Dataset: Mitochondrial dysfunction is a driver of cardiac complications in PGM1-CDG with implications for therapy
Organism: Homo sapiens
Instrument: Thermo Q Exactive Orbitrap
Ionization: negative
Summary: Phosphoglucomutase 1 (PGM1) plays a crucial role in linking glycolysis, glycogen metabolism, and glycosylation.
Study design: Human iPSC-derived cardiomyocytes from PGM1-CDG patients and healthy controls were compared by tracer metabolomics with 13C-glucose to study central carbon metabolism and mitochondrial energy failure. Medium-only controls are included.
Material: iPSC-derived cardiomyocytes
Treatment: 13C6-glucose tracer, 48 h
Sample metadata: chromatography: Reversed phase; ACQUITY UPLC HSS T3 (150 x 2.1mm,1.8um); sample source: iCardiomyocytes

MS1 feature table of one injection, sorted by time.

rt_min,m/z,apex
0.77,87.045,1.1e7
0.77,116.928,5.7e6
0.77,115.921,2.2e6
0.77,322.186,5.6e5
0.78,73.030,3.4e6
0.79,100.934,8.1e6
0.79,117.929,6.5e6
0.79,132.924,4.3e6
0.79,232.869,4.1e6
0.79,99.926,4.0e6
0.79,114.934,3.0e6
0.79,101.061,2.2e6
0.79,410.827,2.1e6
0.79,131.944,2.1e6
0.79,113.926,2.1e6
0.79,307.903,1.7e6
0.79,118.927,1.7e6
0.79,234.865,1.4e6
0.79,200.859,1.4e6
0.79,230.869,1.1e6
0.79,117.919,9.8e5
0.79,234.867,9.5e5
0.79,128.950,8.8e5
0.80,216.854,1.9e6
0.80,159.939,1.7e6
0.81,141.017,1.0e7
0.81,174.934,1.3e6
0.84,140.012,5.2e5
0.85,156.945,6.5e5
0.86,87.045,7.4e6
0.87,141.017,7.4e6
0.91,155.002,1.3e6
0.91,378.982,9.0e5
0.91,72.009,6.8e5
0.91,334.976,6.7e5
0.92,202.026,5.6e6
0.92,187.010,4.9e6
0.92,377.985,3.0e6
0.92,376.987,2.7e6
0.92,335.974,2.1e6
